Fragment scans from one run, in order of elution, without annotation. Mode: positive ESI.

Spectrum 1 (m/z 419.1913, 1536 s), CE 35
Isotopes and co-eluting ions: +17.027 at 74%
- big peaks [> 25 %]: 288.1586 373.9645 378.0825 382.1297 396.4286 401.1909 403.1777 403.8969 406.9576 408.1025
- mid-size peaks [5–25 %]: 252.1542 270.1596 358.2562 359.3453 364.2821 389.1966 397.3878 410.7782

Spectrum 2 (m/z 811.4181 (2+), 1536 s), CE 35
- big peaks [> 25 %]: 680.0795 736.6129
- mid-size peaks [5–25 %]: 665.7702 666.5245 681.0513 722.3550 723.1061 737.4933 787.8624 788.5975 793.1496 801.7295 1065.5182 1164.5594 1165.6096 1221.5520
- small peaks [≤ 5 %]: 727.7701 794.1071

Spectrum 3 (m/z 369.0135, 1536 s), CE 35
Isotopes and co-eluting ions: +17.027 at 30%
- big peaks [> 25 %]: 155.0231 215.0233
- mid-size peaks [5–25 %]: 113.0192 136.9749 352.9718
- small peaks [≤ 5 %]: 196.9767 294.1620

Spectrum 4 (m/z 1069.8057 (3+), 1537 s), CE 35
- big peaks [> 25 %]: 1032.6587 1465.7936
- mid-size peaks [5–25 %]: 1000.5350 1023.2932 1026.8501 1036.7391 1273.1334 1303.7426 1304.5795 1358.0436 1409.2612 1442.9962 1443.7271 1451.4291 1456.7457 1466.6670 1500.0782 1548.4669

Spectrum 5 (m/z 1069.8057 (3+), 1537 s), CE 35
- big peaks [> 25 %]: 1032.4142 1451.6552 1465.5565
- mid-size peaks [5–25 %]: 962.3340 971.5952 1009.7219 1022.8997 1026.4320 1054.8148 1304.0669 1357.8821 1409.0090 1415.8251 1429.1196 1443.1005 1456.4556 1499.6418 1547.9874

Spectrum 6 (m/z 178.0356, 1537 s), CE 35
- big peaks [> 25 %]: 146.0953
- mid-size peaks [5–25 %]: 88.0684 121.1362 145.0383 150.0282 156.9319 160.0415
- small peaks [≤ 5 %]: 107.0555 131.9502 137.0967 157.8027 159.1880 169.8651

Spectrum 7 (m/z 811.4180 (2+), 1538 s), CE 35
- big peaks [> 25 %]: 679.8099 680.5162 736.3144 737.0123 788.1685 1164.5128
- mid-size peaks [5–25 %]: 666.0127 722.6210 727.7659 737.8909 789.0919 793.5333 801.6034 1065.4799 1066.4933 1165.5186 1221.5601 1222.5803

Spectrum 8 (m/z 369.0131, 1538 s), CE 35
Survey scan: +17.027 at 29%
- big peaks [> 25 %]: 154.9306
- mid-size peaks [5–25 %]: 112.9537 214.8799 327.2391 353.0405
- small peaks [≤ 5 %]: 137.0309 197.0851 328.2108 350.3150 351.1981

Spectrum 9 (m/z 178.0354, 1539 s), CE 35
- big peaks [> 25 %]: 146.0877 159.9205
- mid-size peaks [5–25 %]: 88.1124 122.1564 132.1266 136.1370 137.0576 145.0142 150.1264 170.1093
- small peaks [≤ 5 %]: 97.1309 107.0389 121.1313 133.1169 133.9475

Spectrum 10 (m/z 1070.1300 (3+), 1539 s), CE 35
- big peaks [> 25 %]: 1032.8149 1465.9713
- mid-size peaks [5–25 %]: 1000.2219 1027.0403 1036.2140 1055.1840 1219.5325 1358.1693 1409.3961 1416.7468 1443.3529 1444.2024 1452.2550 1465.2347 1466.9229 1500.3507 1548.2966 1548.9514

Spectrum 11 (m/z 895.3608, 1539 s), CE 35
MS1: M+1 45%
- big peaks [> 25 %]: 701.1385 733.0793
- mid-size peaks [5–25 %]: 548.2795 580.1136 683.3246 863.2835
- small peaks [≤ 5 %]: 568.1361 715.3007 740.3033 877.2156

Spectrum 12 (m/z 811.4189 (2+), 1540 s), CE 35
- big peaks [> 25 %]: 680.0963 736.5839
- mid-size peaks [5–25 %]: 665.7856 666.5342 680.9909 722.6108 737.4823 787.9073 788.6448 793.1447 801.7293 1065.5150 1164.5378 1165.5112 1221.6799
- small peaks [≤ 5 %]: 794.0439 994.4719 1066.4165

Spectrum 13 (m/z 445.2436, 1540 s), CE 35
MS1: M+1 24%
- big peaks [> 25 %]: 306.1282 307.1875 308.2171 427.2446 429.0031
- mid-size peaks [5–25 %]: 197.0822 286.3085 290.7916 341.0426 385.1609 390.2440 401.1922 413.3186 415.5009 427.8975 430.1146 432.9514 435.8278

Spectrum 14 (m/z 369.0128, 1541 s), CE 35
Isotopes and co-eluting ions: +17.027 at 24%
- big peaks [> 25 %]: 154.8888 214.9460 352.9576
- mid-size peaks [5–25 %]: 112.9226 350.3564
- small peaks [≤ 5 %]: 136.9507 176.9925 263.2208 294.0685 325.0984 327.1857 336.8673 351.2736 354.1350

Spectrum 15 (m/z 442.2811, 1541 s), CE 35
- big peaks [> 25 %]: 306.1363
- mid-size peaks [5–25 %]: 288.2371
- small peaks [≤ 5 %]: 270.2027 304.2031

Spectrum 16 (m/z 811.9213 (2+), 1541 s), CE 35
- big peaks [> 25 %]: 680.6375 736.9534
- mid-size peaks [5–25 %]: 666.2453 679.9987 722.7680 728.1082 737.9544 788.3312 789.1766 802.2243 1066.5217 1164.5120 1165.5166
- small peaks [≤ 5 %]: 681.4903 723.6114 1065.5181 1166.5939 1222.7046

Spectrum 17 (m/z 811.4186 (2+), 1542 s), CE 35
- big peaks [> 25 %]: 679.8672 680.5347 736.5729
- mid-size peaks [5–25 %]: 666.0787 722.6353 737.4955 788.1273 789.0754 793.2126 794.1227 801.7162 1065.4949 1164.4863 1165.5305 1221.6217
- small peaks [≤ 5 %]: 728.1037 1066.6235 1222.6653

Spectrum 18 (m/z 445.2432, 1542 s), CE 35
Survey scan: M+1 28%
- big peaks [> 25 %]: 306.1652 307.2035 308.1851 428.9010
- mid-size peaks [5–25 %]: 283.1255 290.1996 341.2329 401.9391 426.4591 427.2238 429.8509
- small peaks [≤ 5 %]: 183.1822 235.1553 288.2115 289.3599 359.0671 401.0874 437.1543

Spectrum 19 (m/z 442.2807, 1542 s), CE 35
- big peaks [> 25 %]: 306.1989
- mid-size peaks [5–25 %]: 288.1623

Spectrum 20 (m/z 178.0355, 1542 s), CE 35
- big peaks [> 25 %]: 146.0278 159.9705
- mid-size peaks [5–25 %]: 87.9987 122.0681 136.1815 137.0054 145.0300 150.0789 168.8188
- small peaks [≤ 5 %]: 95.9893 107.0872 108.0753 135.1384 149.0754 154.9617 158.1942 166.1574

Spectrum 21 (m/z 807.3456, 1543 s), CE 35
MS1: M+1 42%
- big peaks [> 25 %]: 613.1324 775.1893
- mid-size peaks [5–25 %]: 645.1947 684.1724
- small peaks [≤ 5 %]: 490.3138 522.2435 652.0642

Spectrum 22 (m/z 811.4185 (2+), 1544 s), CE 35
- big peaks [> 25 %]: 680.0682 736.4100 737.0684 788.1054
- mid-size peaks [5–25 %]: 666.0734 680.9891 722.3178 723.0016 789.1960 793.1448 793.9272 801.9188 994.3622 1065.4545 1066.4894 1164.5582 1165.5339 1221.5155

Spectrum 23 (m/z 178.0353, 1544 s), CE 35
- big peaks [> 25 %]: 146.0859 160.1609 168.8125
- mid-size peaks [5–25 %]: 88.0647 136.9471 145.1434 150.0760 166.1582
- small peaks [≤ 5 %]: 132.0602 136.0586 149.1336

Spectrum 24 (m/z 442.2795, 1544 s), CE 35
- big peaks [> 25 %]: 306.1516
- mid-size peaks [5–25 %]: 288.1449
- small peaks [≤ 5 %]: 304.1573

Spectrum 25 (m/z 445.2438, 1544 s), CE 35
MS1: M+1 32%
- big peaks [> 25 %]: 307.2750 308.2710 429.0352
- mid-size peaks [5–25 %]: 271.0478 288.2465 289.3468 303.2175 306.1497 321.7311 340.7346 399.2116 401.3562 409.1703 415.6541 426.4525 427.0825 430.1843
- small peaks [≤ 5 %]: 240.9004

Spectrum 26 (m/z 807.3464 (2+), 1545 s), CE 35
- big peaks [> 25 %]: 613.2125 775.3004
- mid-size peaks [5–25 %]: 645.1728 652.2982 684.1141
- small peaks [≤ 5 %]: 522.2048 757.1621 777.0362

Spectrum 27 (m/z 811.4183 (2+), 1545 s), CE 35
- big peaks [> 25 %]: 679.7816 680.5383 736.5683
- mid-size peaks [5–25 %]: 666.0735 722.6578 737.5248 788.0861 788.9489 793.1783 801.7617 1065.4993 1066.5635 1164.5186 1165.5471 1221.5872
- small peaks [≤ 5 %]: 794.0588 994.5334 1222.5586

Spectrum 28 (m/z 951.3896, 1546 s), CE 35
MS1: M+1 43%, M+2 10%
- big peaks [> 25 %]: 919.2991
- mid-size peaks [5–25 %]: 757.3593 789.2101 796.2688 828.2623 901.2747
- small peaks [≤ 5 %]: 933.3599

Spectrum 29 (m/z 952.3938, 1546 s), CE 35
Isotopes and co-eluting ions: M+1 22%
- big peaks [> 25 %]: 919.3228 920.2880
- mid-size peaks [5–25 %]: 757.1957 758.3572 789.2548 796.2355 797.2426 828.2497
- small peaks [≤ 5 %]: 790.3338 829.1713 901.3954 902.4020 933.3636 934.4813

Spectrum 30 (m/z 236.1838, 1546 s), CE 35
- big peaks [> 25 %]: 86.0641 87.0786
- mid-size peaks [5–25 %]: 166.1488

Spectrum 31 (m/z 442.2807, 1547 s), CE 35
- big peaks [> 25 %]: 306.1276
- mid-size peaks [5–25 %]: 288.2384
- small peaks [≤ 5 %]: 304.2759

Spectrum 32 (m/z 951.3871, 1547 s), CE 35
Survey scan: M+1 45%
- big peaks [> 25 %]: 919.2335
- mid-size peaks [5–25 %]: 757.3610 789.1419 796.2342 828.2143 901.2067
- small peaks [≤ 5 %]: 756.6479 883.3115 933.3325

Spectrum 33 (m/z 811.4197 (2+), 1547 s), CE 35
- big peaks [> 25 %]: 679.8649 680.5499 736.3525 737.0558 1164.5327
- mid-size peaks [5–25 %]: 666.0504 722.6506 727.7011 788.1171 789.1170 793.1927 802.0064 994.4092 1065.4614 1066.4976 1165.6110 1221.6288 1222.6451

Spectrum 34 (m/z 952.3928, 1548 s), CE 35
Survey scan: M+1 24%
- big peaks [> 25 %]: 919.3214 920.2639
- mid-size peaks [5–25 %]: 757.2789 758.2657 789.2559 796.2498 797.2785 828.2937
- small peaks [≤ 5 %]: 666.2966 790.2658 829.2321 901.3221 902.3597 933.3038 934.3450

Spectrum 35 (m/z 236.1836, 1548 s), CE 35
- big peaks [> 25 %]: 86.0704 87.0857
- mid-size peaks [5–25 %]: 166.1279

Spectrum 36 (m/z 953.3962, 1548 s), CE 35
- big peaks [> 25 %]: 920.2162 921.2600
- mid-size peaks [5–25 %]: 758.2279 759.3099 790.2394 791.3237 797.2571 798.2260 829.2480
- small peaks [≤ 5 %]: 757.2509 789.2702 796.2554 830.1686 902.3848 903.4528 934.3550 935.4561

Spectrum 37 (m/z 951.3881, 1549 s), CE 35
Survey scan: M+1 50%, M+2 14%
- big peaks [> 25 %]: 919.4263
- mid-size peaks [5–25 %]: 757.2383 789.3297 796.2220 828.2761 901.3990 918.7996
- small peaks [≤ 5 %]: 883.2110 933.3513

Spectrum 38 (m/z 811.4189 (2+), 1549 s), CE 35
- big peaks [> 25 %]: 680.5717 736.6179
- mid-size peaks [5–25 %]: 665.8892 666.5032 679.7552 722.6467 737.5389 788.1343 793.1729 793.9758 801.6492 1065.5018 1164.5070 1165.5645 1221.6215
- small peaks [≤ 5 %]: 788.9067 994.5002 1222.5997

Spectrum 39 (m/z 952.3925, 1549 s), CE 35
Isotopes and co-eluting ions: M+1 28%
- big peaks [> 25 %]: 919.2717 920.2958
- mid-size peaks [5–25 %]: 757.2967 789.2086 796.2696 797.2812 828.2001 901.3038
- small peaks [≤ 5 %]: 666.2759 758.2679 790.2734 829.2736 902.4506 933.3851 934.3946

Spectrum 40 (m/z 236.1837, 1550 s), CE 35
- big peaks [> 25 %]: 86.0580 87.0566
- mid-size peaks [5–25 %]: 166.1004
- small peaks [≤ 5 %]: 151.0901

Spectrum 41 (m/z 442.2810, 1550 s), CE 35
- big peaks [> 25 %]: 306.1823
- mid-size peaks [5–25 %]: 288.2487
- small peaks [≤ 5 %]: 304.1997

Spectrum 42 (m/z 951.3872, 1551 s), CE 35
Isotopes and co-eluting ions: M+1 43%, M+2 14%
- big peaks [> 25 %]: 919.2602
- mid-size peaks [5–25 %]: 757.3587 789.1807 796.2271 828.1906
- small peaks [≤ 5 %]: 756.6860 901.2776 933.4843

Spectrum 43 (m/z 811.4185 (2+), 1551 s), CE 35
- big peaks [> 25 %]: 680.1290 736.5798
- mid-size peaks [5–25 %]: 666.0405 680.9169 722.5804 737.5031 787.8546 788.6034 793.1560 1065.4382 1164.5599 1165.5649 1221.5502
- small peaks [≤ 5 %]: 723.5580 727.6848 794.0565 1066.5302 1222.5669

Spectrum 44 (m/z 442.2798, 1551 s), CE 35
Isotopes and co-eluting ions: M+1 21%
- big peaks [> 25 %]: 306.2001
- mid-size peaks [5–25 %]: 288.1915
- small peaks [≤ 5 %]: 304.1835

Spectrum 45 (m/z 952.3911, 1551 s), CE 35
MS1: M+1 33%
- big peaks [> 25 %]: 919.2803 920.2430
- mid-size peaks [5–25 %]: 757.2119 758.2150 789.1854 790.2939 796.2381 797.2610 828.2327
- small peaks [≤ 5 %]: 666.1782 829.3394 884.4623 901.2294 902.3400 933.3269 934.4797

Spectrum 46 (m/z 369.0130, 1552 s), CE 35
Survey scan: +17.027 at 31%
- big peaks [> 25 %]: 154.9885 215.0528
- mid-size peaks [5–25 %]: 112.9982 136.9735 231.0395 332.8679
- small peaks [≤ 5 %]: 152.9850 197.2325 249.0953 315.2335 351.1322 353.0350

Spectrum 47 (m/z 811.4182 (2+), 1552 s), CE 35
- big peaks [> 25 %]: 680.0726 736.6143
- mid-size peaks [5–25 %]: 665.8249 666.5303 681.0347 722.3681 723.1093 737.5107 788.1309 793.1234 794.0536 1065.5070 1164.5820 1165.5347 1221.5671
- small peaks [≤ 5 %]: 801.9651 994.4507 1222.6721

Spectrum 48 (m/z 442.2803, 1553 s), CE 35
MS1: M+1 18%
- big peaks [> 25 %]: 306.1989
- mid-size peaks [5–25 %]: 288.2333
- small peaks [≤ 5 %]: 304.2339

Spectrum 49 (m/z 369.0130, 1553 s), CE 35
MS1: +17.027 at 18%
- big peaks [> 25 %]: 154.8821 214.9149
- mid-size peaks [5–25 %]: 112.9027 137.0083 333.0195
- small peaks [≤ 5 %]: 153.1164 197.0054 230.9803 248.7807 314.8510 350.7444 352.8845

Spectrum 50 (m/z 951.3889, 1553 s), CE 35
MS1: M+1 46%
- big peaks [> 25 %]: 919.3212
- mid-size peaks [5–25 %]: 757.3170 789.1702 796.2738 828.1945 901.3256
- small peaks [≤ 5 %]: 933.4316

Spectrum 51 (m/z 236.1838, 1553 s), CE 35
- big peaks [> 25 %]: 86.0945 87.0827
- mid-size peaks [5–25 %]: 166.0845

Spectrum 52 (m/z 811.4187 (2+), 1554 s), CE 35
- big peaks [> 25 %]: 680.1389 736.6047
- mid-size peaks [5–25 %]: 665.7869 666.5214 681.0692 722.6985 737.4891 788.1607 793.3148 801.6863 1065.5035 1164.5428 1165.5979 1221.5911
- small peaks [≤ 5 %]: 727.7039 788.9990 794.1843 1222.5728

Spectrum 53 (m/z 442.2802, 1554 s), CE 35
- big peaks [> 25 %]: 306.1743
- mid-size peaks [5–25 %]: 288.2531
- small peaks [≤ 5 %]: 304.2041

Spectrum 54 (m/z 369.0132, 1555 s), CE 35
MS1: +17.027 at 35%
- big peaks [> 25 %]: 154.9041 215.0539
- mid-size peaks [5–25 %]: 113.0490 136.9435 332.8382
- small peaks [≤ 5 %]: 177.0923 197.1018 231.0179 248.9677 327.2845 351.1495 353.0274

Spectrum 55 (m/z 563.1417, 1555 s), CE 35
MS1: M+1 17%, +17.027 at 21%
- big peaks [> 25 %]: 329.1475 416.3149 434.3882 533.6537 534.5134 545.2108
- mid-size peaks [5–25 %]: 235.0908 247.0916 353.2282 439.0193 475.2366 518.1509 519.1373 531.9568 542.3159 544.2156 549.1275 550.1591

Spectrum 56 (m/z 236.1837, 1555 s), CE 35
- big peaks [> 25 %]: 86.0636 87.0826
- mid-size peaks [5–25 %]: 166.1359

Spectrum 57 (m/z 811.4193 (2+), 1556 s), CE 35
- big peaks [> 25 %]: 680.1097 736.5815
- mid-size peaks [5–25 %]: 665.7885 666.5236 681.0473 722.5433 737.5328 787.8362 788.7075 793.2820 801.7546 1065.4174 1164.5305 1165.5276 1221.5511
- small peaks [≤ 5 %]: 794.0405 994.4317 1222.6045

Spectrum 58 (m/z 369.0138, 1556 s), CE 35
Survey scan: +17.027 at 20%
- big peaks [> 25 %]: 154.9392 215.0629
- mid-size peaks [5–25 %]: 112.9375 137.0397 177.1738 231.0421 327.2929 332.9845 352.9897
- small peaks [≤ 5 %]: 153.0854 248.9077 332.1803 351.1179

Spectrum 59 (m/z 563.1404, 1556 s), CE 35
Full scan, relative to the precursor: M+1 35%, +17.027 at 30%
- big peaks [> 25 %]: 329.1497 416.1822 434.3547 534.2232 545.1745
- mid-size peaks [5–25 %]: 247.1503 353.1060 421.0716 439.0458 471.3535 475.6678 519.3035 527.1227 533.2686 542.8134 544.2481 549.2728 553.7592

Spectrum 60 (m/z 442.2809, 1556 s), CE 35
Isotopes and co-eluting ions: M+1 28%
- big peaks [> 25 %]: 306.1466
- mid-size peaks [5–25 %]: 288.1992
- small peaks [≤ 5 %]: 144.0814 270.1583 304.3098

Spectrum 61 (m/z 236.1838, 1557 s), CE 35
- big peaks [> 25 %]: 86.0981 87.0914
- mid-size peaks [5–25 %]: 166.1262

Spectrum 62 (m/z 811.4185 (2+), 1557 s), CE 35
- big peaks [> 25 %]: 680.1044 736.6230
- mid-size peaks [5–25 %]: 665.8442 666.5451 681.0264 722.3803 723.0304 737.4990 787.8113 788.4780 793.1913 801.6991 1065.5150 1164.5850 1165.5122 1221.6426
- small peaks [≤ 5 %]: 994.4495 1066.4902

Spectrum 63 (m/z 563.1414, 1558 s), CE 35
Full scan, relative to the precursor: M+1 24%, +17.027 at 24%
- big peaks [> 25 %]: 329.0243 416.3106 434.2178 534.4339 545.0645
- mid-size peaks [5–25 %]: 246.9424 311.1794 353.1255 395.1648 420.9503 439.2040 475.7019 481.1527 518.3893 519.2507 533.4974 548.9166 553.7819

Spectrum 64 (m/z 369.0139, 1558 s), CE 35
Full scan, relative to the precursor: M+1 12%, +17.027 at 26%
- big peaks [> 25 %]: 154.9805 215.1086
- mid-size peaks [5–25 %]: 113.0362 137.0587 153.1893 177.1711 231.1445 323.0122 327.1627 332.8803 336.8506 350.1808 351.2059 353.1193
- small peaks [≤ 5 %]: 248.9982 281.2013 328.2222 360.2963

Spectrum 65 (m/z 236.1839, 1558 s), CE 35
- big peaks [> 25 %]: 86.1236 87.1174
- mid-size peaks [5–25 %]: 166.1283

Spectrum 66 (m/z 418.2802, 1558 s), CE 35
- big peaks [> 25 %]: 144.1197 270.2158 288.1396
- mid-size peaks [5–25 %]: 187.1520 246.1978
- small peaks [≤ 5 %]: 126.0686 127.1015 205.0214 252.2226

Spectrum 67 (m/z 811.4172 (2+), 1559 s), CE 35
- big peaks [> 25 %]: 679.8216 680.5421 736.5786
- mid-size peaks [5–25 %]: 666.0651 722.6395 737.4596 787.8776 788.6465 793.2297 794.0776 801.7541 1065.4586 1164.5973 1165.6095 1221.5557 1222.6414
- small peaks [≤ 5 %]: 723.5020 1066.7126

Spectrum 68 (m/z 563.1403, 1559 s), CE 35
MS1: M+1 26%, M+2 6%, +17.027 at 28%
- big peaks [> 25 %]: 247.1070 329.1578 401.3489 416.3247 434.3550 533.4407 534.1931 545.2259
- mid-size peaks [5–25 %]: 311.1336 353.2445 400.4115 439.0585 466.3600 475.1080 527.1226 531.6248 544.5216 548.9330

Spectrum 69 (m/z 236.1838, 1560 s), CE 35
- big peaks [> 25 %]: 86.0677 87.0938
- mid-size peaks [5–25 %]: 166.1400

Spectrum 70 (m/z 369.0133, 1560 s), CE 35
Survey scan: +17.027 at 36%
- big peaks [> 25 %]: 155.0293 177.1366 215.0035
- mid-size peaks [5–25 %]: 112.9963 137.0423 145.0794 325.2362 327.3040 351.1839 353.1272
- small peaks [≤ 5 %]: 153.1495 197.0765 288.9826 300.7098 323.1114 326.6963 341.1465 350.2644

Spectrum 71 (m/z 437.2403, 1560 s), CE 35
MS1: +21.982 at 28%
- big peaks [> 25 %]: 169.1022 303.0640 345.2758 348.9134 350.9538 373.2234 390.8910 409.3023 410.2752 419.1731 422.1709 423.0176
- mid-size peaks [5–25 %]: 143.0807 215.1699 292.8920 392.9312 400.8399 433.2740

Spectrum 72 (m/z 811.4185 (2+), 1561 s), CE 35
- big peaks [> 25 %]: 680.1027 736.6229
- mid-size peaks [5–25 %]: 666.1122 681.0246 722.6310 728.0480 737.6653 788.1115 793.2769 801.7446 1065.4961 1066.5737 1164.5138 1165.5551 1221.5719
- small peaks [≤ 5 %]: 794.0370 994.4722 1222.5680

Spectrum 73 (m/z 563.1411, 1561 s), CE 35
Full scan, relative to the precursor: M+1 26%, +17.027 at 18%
- big peaks [> 25 %]: 247.1393 329.0957 401.3820 416.2710 434.3186 439.1170 544.4949 545.1499
- mid-size peaks [5–25 %]: 177.1442 311.1241 353.1389 395.0878 475.3503 519.1517 533.4153 534.3080 538.0325 548.9845

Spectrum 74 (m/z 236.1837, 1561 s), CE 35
- big peaks [> 25 %]: 86.0846 87.0902
- mid-size peaks [5–25 %]: 166.1378

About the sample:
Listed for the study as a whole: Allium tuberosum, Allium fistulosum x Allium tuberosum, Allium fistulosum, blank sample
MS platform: LTQ-FT (Thermo Fisher Scientific)
This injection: organism: Allium tuberosum; tissue: leaf; cultivar: Kinumidori
Data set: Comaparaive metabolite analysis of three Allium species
